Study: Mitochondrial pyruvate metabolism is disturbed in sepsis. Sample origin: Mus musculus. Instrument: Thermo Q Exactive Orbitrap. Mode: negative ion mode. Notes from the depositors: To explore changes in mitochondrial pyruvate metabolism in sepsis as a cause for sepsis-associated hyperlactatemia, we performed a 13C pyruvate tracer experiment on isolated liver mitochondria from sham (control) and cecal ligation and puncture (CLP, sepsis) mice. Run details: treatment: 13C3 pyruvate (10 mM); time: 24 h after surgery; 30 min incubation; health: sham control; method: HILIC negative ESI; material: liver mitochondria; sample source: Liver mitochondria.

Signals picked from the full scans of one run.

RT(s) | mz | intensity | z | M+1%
616 | 92.023 | 8.8e6 | - | -
616 | 221.969 | 7.1e5 | - | -
616 | 252.071 | 5.5e5 | - | -
616 | 184.007 | 4.9e5 | - | -
616 | 295.992 | 4.6e5 | - | -
617 | 87.045 | 1.6e6 | - | -
617 | 416.258 | 4.7e5 | - | -
618 | 116.928 | 6.3e6 | - | -
619 | 107.026 | 8.9e5 | - | -
620 | 662.101 | 9.8e5 | - | -
620 | 199.055 | 8.8e6 | - | -
622 | 89.771 | 4.7e5 | - | -
623 | 90.023 | 1.2e6 | - | -
623 | 89.903 | 7.3e5 | - | -
623 | 404.103 | 5.1e5 | - | -
624 | 212.074 | 5.5e6 | - | -
624 | 119.035 | 5.4e6 | - | -
624 | 161.045 | 4.6e6 | - | -
624 | 89.024 | 4.0e6 | - | -
624 | 91.023 | 1.2e6 | - | -
624 | 147.030 | 5.0e5 | - | -
624 | 89.770 | 4.6e5 | - | -
624 | 174.996 | 2.9e6 | - | -
624 | 87.045 | 2.1e6 | - | -
625 | 145.050 | 2.5e6 | - | -
627 | 147.030 | 4.6e5 | - | -
629 | 204.087 | 4.4e6 | - | -
629 | 172.022 | 2.3e6 | - | -
629 | 146.966 | 1.7e6 | - | -
629 | 340.116 | 5.0e5 | - | -
630 | 137.064 | 1.1e6 | - | -
632 | 89.996 | 7.7e5 | - | -
634 | 364.241 | 6.1e5 | - | -
634 | 90.041 | 5.2e5 | - | -
635 | 90.027 | 6.7e5 | - | -
635 | 89.997 | 6.6e5 | - | -
636 | 368.147 | 8.3e5 | - | -
636 | 249.144 | 5.1e5 | - | -
636 | 87.009 | 1.4e7 | - | -
636 | 116.928 | 1.1e7 | - | -
636 | 277.121 | 5.7e5 | - | -
637 | 172.022 | 8.2e6 | - | -
637 | 113.024 | 2.4e6 | - | -
637 | 229.011 | 2.3e6 | - | -
637 | 316.033 | 1.9e6 | - | -
637 | 265.138 | 1.2e6 | - | -
637 | 265.980 | 7.1e5 | - | -
637 | 147.030 | 4.7e5 | - | -
638 | 186.006 | 1.9e6 | - | -
639 | 432.134 | 1.9e6 | 1 | 13
639 | 188.016 | 4.9e5 | - | -
640 | 266.977 | 5.0e5 | - | -
640 | 103.040 | 1.4e7 | - | -
640 | 90.021 | 1.9e6 | - | -
640 | 352.206 | 6.2e5 | - | -
640 | 349.158 | 5.0e5 | - | -
641 | 138.067 | 8.1e6 | - | -
641 | 141.017 | 1.4e7 | - | -
642 | 172.022 | 1.1e7 | 1 | 2
642 | 216.047 | 1.5e6 | - | -
642 | 147.030 | 4.6e5 | - | -
643 | 174.996 | 3.2e6 | - | -
643 | 285.028 | 7.8e5 | - | -
644 | 200.016 | 5.9e6 | 1 | 4
645 | 119.035 | 5.4e6 | - | -
645 | 130.944 | 9.1e6 | - | -
645 | 235.973 | 1.8e6 | - | -
645 | 78.959 | 9.9e5 | - | -
645 | 254.024 | 7.1e5 | - | -
645 | 170.042 | 4.8e5 | - | -
647 | 101.024 | 9.9e6 | - | -
647 | 98.025 | 5.0e5 | - | -
648 | 204.903 | 4.8e5 | - | -
649 | 159.894 | 6.9e5 | - | -
649 | 115.919 | 4.9e5 | - | -
651 | 96.970 | 5.2e6 | - | -
651 | 234.975 | 2.8e6 | 1 | 8
651 | 171.030 | 5.3e5 | - | -
653 | 122.025 | 4.5e6 | - | -
654 | 147.030 | 5.5e5 | - | -
654 | 130.051 | 4.5e5 | - | -
655 | 185.043 | 1.9e6 | 1 | 7
655 | 171.986 | 1.0e6 | - | -
655 | 201.025 | 1.0e6 | - | -
655 | 146.046 | 8.6e5 | - | -
655 | 208.064 | 8.5e5 | - | -
658 | 151.071 | 3.7e6 | - | -
658 | 205.071 | 1.2e6 | - | -
658 | 160.893 | 7.3e5 | - | -
658 | 149.064 | 1.5e6 | - | -
658 | 143.991 | 1.0e6 | - | -
658 | 145.062 | 7.5e5 | - | -
659 | 150.067 | 1.5e6 | - | -
659 | 318.227 | 1.3e6 | - | -
659 | 161.913 | 1.3e6 | - | -
659 | 133.060 | 5.3e5 | - | -
659 | 341.106 | 8.6e5 | - | -
659 | 213.037 | 6.3e5 | - | -
660 | 130.944 | 1.0e7 | - | -
660 | 148.061 | 1.5e6 | - | -
660 | 72.993 | 9.8e5 | - | -
660 | 136.060 | 7.3e5 | - | -
660 | 169.050 | 4.6e5 | - | -
661 | 401.128 | 1.6e6 | - | -
662 | 300.125 | 6.6e5 | - | -
663 | 89.024 | 5.4e6 | 1 | 5
663 | 136.052 | 1.8e6 | - | -
664 | 101.024 | 1.4e7 | - | -
664 | 91.058 | 1.0e6 | - | -
664 | 88.004 | 6.0e5 | - | -
664 | 197.006 | 1.4e6 | - | -
664 | 176.909 | 4.8e5 | - | -
667 | 89.043 | 1.8e6 | - | -
668 | 101.024 | 1.4e7 | - | -
670 | 169.012 | 4.0e6 | 1 | 6
670 | 86.061 | 6.4e5 | - | -
670 | 147.030 | 5.3e5 | - | -
671 | 101.024 | 1.5e7 | - | -
671 | 405.030 | 5.6e5 | - | -
673 | 193.082 | 6.7e5 | - | -
673 | 240.870 | 4.9e5 | - | -
675 | 104.043 | 9.7e5 | 1 | 15
675 | 156.895 | 6.1e5 | - | -
677 | 245.113 | 2.2e6 | 1 | 12
677 | 147.030 | 4.8e5 | - | -
678 | 162.893 | 1.0e6 | - | -
679 | 100.040 | 4.6e5 | - | -
680 | 156.001 | 4.6e5 | - | -
682 | 223.019 | 1.1e6 | - | -
682 | 155.035 | 5.6e5 | - | -
682 | 164.895 | 4.7e5 | - | -
682 | 130.944 | 1.2e7 | - | -
685 | 234.134 | 1.6e6 | - | -
686 | 155.002 | 8.6e6 | - | -
686 | 127.001 | 1.9e6 | - | -
686 | 194.095 | 6.8e5 | - | -
686 | 130.051 | 5.0e5 | - | -
687 | 347.037 | 2.2e6 | - | -
687 | 362.048 | 1.3e6 | - | -
691 | 212.074 | 9.2e6 | - | -
691 | 172.958 | 4.0e6 | - | -
691 | 117.929 | 3.0e6 | 1 | 7
691 | 170.082 | 2.9e6 | - | -
691 | 166.087 | 2.7e6 | - | -
691 | 188.092 | 2.2e6 | - | -
691 | 142.051 | 1.8e6 | - | -
691 | 302.232 | 1.1e6 | - | -
691 | 158.046 | 1.0e6 | - | -
691 | 154.947 | 8.2e5 | - | -
691 | 155.035 | 6.0e5 | - | -
693 | 114.934 | 1.4e6 | - | -
693 | 118.927 | 7.5e5 | - | -
696 | 99.009 | 2.7e6 | 1 | 6
696 | 156.066 | 1.3e6 | - | -
696 | 155.035 | 7.1e5 | - | -
697 | 166.062 | 6.6e5 | - | -
699 | 229.155 | 8.8e6 | 1 | 12
699 | 203.056 | 2.7e6 | - | -
702 | 130.944 | 1.2e7 | - | -
703 | 100.933 | 8.4e6 | - | -
703 | 117.056 | 5.9e6 | - | -
703 | 160.061 | 1.3e6 | - | -
703 | 114.020 | 6.8e5 | - | -
703 | 155.035 | 7.2e5 | - | -
703 | 232.978 | 5.5e5 | - | -
704 | 147.030 | 5.3e5 | - | -
709 | 117.056 | 5.9e6 | - | -
709 | 259.129 | 3.6e6 | - | -
709 | 184.061 | 3.3e6 | 1 | 9
709 | 147.030 | 5.4e5 | - | -
710 | 186.973 | 6.7e5 | - | -
711 | 353.160 | 7.6e5 | - | -
711 | 260.132 | 4.9e5 | - | -
712 | 214.032 | 6.6e5 | - | -
713 | 89.015 | 9.3e5 | - | -
714 | 123.045 | 6.5e5 | - | -
714 | 211.022 | 5.9e5 | - | -
715 | 183.027 | 3.6e6 | - | -
715 | 390.230 | 8.1e5 | - | -
715 | 200.165 | 1.9e6 | - | -
717 | 141.019 | 5.3e5 | - | -
718 | 111.045 | 5.5e5 | - | -
718 | 212.074 | 9.3e6 | - | -
718 | 185.045 | 8.8e5 | - | -
719 | 147.030 | 4.5e5 | - | -
720 | 129.056 | 5.8e6 | - | -
723 | 130.944 | 1.1e7 | - | -
723 | 129.056 | 6.4e6 | 1 | 7
724 | 155.002 | 8.1e6 | - | -
724 | 94.030 | 2.7e6 | 1 | 6
724 | 103.031 | 1.6e6 | - | -
724 | 105.038 | 1.3e6 | - | -
724 | 168.066 | 1.0e6 | - | -
724 | 89.015 | 8.5e5 | - | -
724 | 118.030 | 7.0e5 | - | -
724 | 174.019 | 4.5e5 | - | -
725 | 126.056 | 4.9e5 | - | -
725 | 152.071 | 4.7e5 | - | -
725 | 171.066 | 2.4e6 | - | -
725 | 233.102 | 5.1e5 | - | -
727 | 87.009 | 1.3e7 | - | -
727 | 261.127 | 1.8e6 | 1 | 11
728 | 212.074 | 9.6e6 | - | -
728 | 352.156 | 5.2e6 | - | -
729 | 227.041 | 5.8e5 | - | -
729 | 87.009 | 1.3e7 | - | -
729 | 147.030 | 5.4e5 | - | -
730 | 99.045 | 1.0e6 | - | -
730 | 195.060 | 9.2e5 | - | -
731 | 189.076 | 1.6e6 | - | -
735 | 220.082 | 1.0e6 | - | -
735 | 130.944 | 1.2e7 | - | -
735 | 99.926 | 2.6e6 | - | -
736 | 280.157 | 5.7e5 | - | -
737 | 234.097 | 2.4e6 | - | -
737 | 100.933 | 8.4e6 | - | -
737 | 203.075 | 1.9e6 | - | -
737 | 225.037 | 6.5e5 | - | -
739 | 187.061 | 3.0e6 | 1 | 10
739 | 163.034 | 4.6e5 | - | -
740 | 147.030 | 5.6e5 | - | -
741 | 212.074 | 1.2e7 | - | -
741 | 116.921 | 3.7e6 | - | -
741 | 132.923 | 3.0e6 | - | -
741 | 147.066 | 1.8e6 | - | -
744 | 191.019 | 1.3e6 | - | -
744 | 715.099 | 8.6e5 | - | -
744 | 134.895 | 4.6e5 | - | -
744 | 218.139 | 7.0e6 | - | -
744 | 147.030 | 5.3e5 | - | -
745 | 103.029 | 4.7e5 | - | -
745 | 347.051 | 1.1e6 | - | -
746 | 693.118 | 4.8e6 | 1 | 22
746 | 428.057 | 2.0e6 | - | -
746 | 445.980 | 5.2e5 | - | -
746 | 581.285 | 4.6e5 | - | -
748 | 219.142 | 8.1e5 | - | -
751 | 130.944 | 1.0e7 | - | -
752 | 268.094 | 5.2e5 | - | -
753 | 154.014 | 2.6e6 | - | -
754 | 181.050 | 5.5e5 | - | -
755 | 118.041 | 4.9e5 | - | -
756 | 186.077 | 1.4e6 | - | -
757 | 130.944 | 1.1e7 | - | -
757 | 113.024 | 4.5e6 | - | -
757 | 114.092 | 2.0e6 | 1 | 8
757 | 147.030 | 6.9e5 | - | -
757 | 212.056 | 5.8e5 | - | -
757 | 112.040 | 5.0e5 | - | -
758 | 209.059 | 5.5e5 | - | -
759 | 147.030 | 6.3e5 | - | -
760 | 138.056 | 6.5e5 | - | -
760 | 211.065 | 1.6e6 | - | -
762 | 113.022 | 7.5e5 | - | -
763 | 212.074 | 1.3e7 | - | -
764 | 157.050 | 8.6e5 | - | -
765 | 150.076 | 1.3e6 | - | -
765 | 198.077 | 8.2e5 | - | -
765 | 230.175 | 7.6e5 | - | -
765 | 147.030 | 6.9e5 | - | -
765 | 210.077 | 5.0e5 | - | -
769 | 147.030 | 7.3e5 | - | -
770 | 432.046 | 1.1e6 | 1 | 18
771 | 212.074 | 1.2e7 | - | -
771 | 169.048 | 2.4e6 | 1 | 7
771 | 144.066 | 2.2e6 | - | -
771 | 115.004 | 1.2e6 | - | -
771 | 304.095 | 7.9e5 | - | -
771 | 228.087 | 5.1e5 | - | -
771 | 135.045 | 5.0e5 | - | -
772 | 302.159 | 7.3e5 | - | -
772 | 230.102 | 4.8e5 | - | -
772 | 117.019 | 4.5e6 | - | -
772 | 141.056 | 2.6e6 | 1 | 8
774 | 242.139 | 2.4e6 | 1 | 13
774 | 147.030 | 8.2e5 | - | -
778 | 130.944 | 8.8e6 | - | -
779 | 147.030 | 9.0e5 | - | -
779 | 212.074 | 1.5e7 | - | -
779 | 88.048 | 7.9e6 | - | -
779 | 167.069 | 6.7e5 | - | -
779 | 259.129 | 4.9e5 | - | -
782 | 89.049 | 8.3e5 | - | -
782 | 423.098 | 7.7e5 | - | -
782 | 612.349 | 7.5e5 | - | -
784 | 125.061 | 1.1e6 | - | -
785 | 130.944 | 8.0e6 | - | -
786 | 127.040 | 3.6e6 | - | -
786 | 101.024 | 1.5e7 | - | -
787 | 169.050 | 1.5e6 | - | -
787 | 117.019 | 5.9e6 | - | -
787 | 147.030 | 1.1e6 | - | -
787 | 83.050 | 4.5e5 | - | -
788 | 379.120 | 1.8e6 | - | -
789 | 379.117 | 8.0e5 | - | -
789 | 436.052 | 6.1e5 | - | -
790 | 212.074 | 1.3e7 | - | -
790 | 189.565 | 8.7e5 | - | -
790 | 167.069 | 6.2e5 | - | -
790 | 117.019 | 7.6e6 | - | -
791 | 112.985 | 1.2e7 | - | -
791 | 379.123 | 1.6e6 | - | -
791 | 147.030 | 1.2e6 | - | -
793 | 759.276 | 5.3e5 | - | -
793 | 189.064 | 6.0e6 | - | -
793 | 578.329 | 1.2e6 | - | -
793 | 94.786 | 4.7e5 | - | -
794 | 781.258 | 9.2e5 | - | -
794 | 380.132 | 2.0e6 | - | -
794 | 119.026 | 1.9e6 | - | -
794 | 479.060 | 1.9e6 | 1 | 16
795 | 117.019 | 1.1e7 | - | -
795 | 99.009 | 1.3e6 | - | -
795 | 150.056 | 1.1e6 | - | -
795 | 379.150 | 8.4e5 | - | -
795 | 401.116 | 1.2e7 | 1 | 16
795 | 120.029 | 4.3e6 | - | -
795 | 147.030 | 1.3e6 | - | -
795 | 803.240 | 5.3e5 | - | -
797 | 611.144 | 1.1e6 | 1 | 24
798 | 121.033 | 1.1e7 | - | -
798 | 103.004 | 3.3e6 | 1 | 4
799 | 130.944 | 7.4e6 | - | -
799 | 147.030 | 1.7e6 | - | -
801 | 126.019 | 7.6e5 | - | -
801 | 212.074 | 1.4e7 | - | -
801 | 116.928 | 1.3e7 | - | -
802 | 120.029 | 9.1e6 | - | -
803 | 212.074 | 1.4e7 | - | -
803 | 146.046 | 5.6e5 | - | -
804 | 120.029 | 1.1e7 | - | -
805 | 112.985 | 1.1e7 | - | -
805 | 119.026 | 6.2e6 | - | -
806 | 141.017 | 1.4e7 | - | -
806 | 120.029 | 1.1e7 | - | -
806 | 76.039 | 8.7e5 | - | -
807 | 118.023 | 2.4e6 | - | -
807 | 362.048 | 6.0e5 | - | -
807 | 116.928 | 1.3e7 | - | -
807 | 115.040 | 1.3e7 | - | -
807 | 120.029 | 1.2e7 | 1 | 1
807 | 247.056 | 4.6e5 | - | -
808 | 192.061 | 8.4e5 | - | -
809 | 261.072 | 5.4e5 | - | -
809 | 133.014 | 9.8e6 | - | -
809 | 212.910 | 7.5e5 | - | -
810 | 212.074 | 1.4e7 | - | -
810 | 190.054 | 8.0e5 | - | -
810 | 182.082 | 1.0e6 | - | -
811 | 112.985 | 1.3e7 | - | -
811 | 133.014 | 1.2e7 | - | -
811 | 130.944 | 8.7e6 | - | -
811 | 147.030 | 4.5e6 | - | -
812 | 226.108 | 1.1e6 | - | -
814 | 191.019 | 1.3e6 | - | -
815 | 130.944 | 8.2e6 | - | -
816 | 417.081 | 5.6e6 | 1 | 15
816 | 228.196 | 5.6e5 | - | -
816 | 629.134 | 1.3e6 | 1 | 21
817 | 251.055 | 4.6e5 | - | -
817 | 212.074 | 1.5e7 | - | -
817 | 274.165 | 8.6e5 | - | -
818 | 217.002 | 9.1e5 | - | -
822 | 137.027 | 1.1e7 | - | -
822 | 136.024 | 6.3e6 | - | -
822 | 433.054 | 2.4e6 | - | -
824 | 191.092 | 1.4e6 | - | -
825 | 155.002 | 6.6e6 | - | -
825 | 143.071 | 4.1e6 | 1 | 9
825 | 179.035 | 9.4e5 | - | -
825 | 172.022 | 6.0e5 | - | -
826 | 147.030 | 1.2e7 | - | -
826 | 136.024 | 1.2e7 | - | -
828 | 116.928 | 1.5e7 | - | -
828 | 90.019 | 1.5e7 | - | -
828 | 161.082 | 1.4e6 | - | -
828 | 118.050 | 1.3e6 | - | -
828 | 210.113 | 5.9e5 | - | -
829 | 212.074 | 1.5e7 | - | -
829 | 147.030 | 1.4e7 | - | -
829 | 136.051 | 5.4e6 | - | -
829 | 134.045 | 1.1e6 | - | -
830 | 130.944 | 8.0e6 | - | -
831 | 587.029 | 9.5e5 | - | -
832 | 565.047 | 9.3e6 | 1 | 16
833 | 152.046 | 5.5e6 | - | -
833 | 119.017 | 2.3e6 | - | -
833 | 135.021 | 1.0e7 | - | -
834 | 147.030 | 1.5e7 | - | -
834 | 116.928 | 1.4e7 | - | -
834 | 130.944 | 8.2e6 | - | -
834 | 134.017 | 4.4e6 | - | -
834 | 118.014 | 1.3e6 | - | -
834 | 166.051 | 4.9e5 | - | -
835 | 212.074 | 1.5e7 | - | -
835 | 209.076 | 7.8e5 | - | -
835 | 152.046 | 1.1e7 | - | -
835 | 232.939 | 4.8e5 | - | -
837 | 628.055 | 1.2e6 | 1 | 16
837 | 351.054 | 6.8e5 | - | -
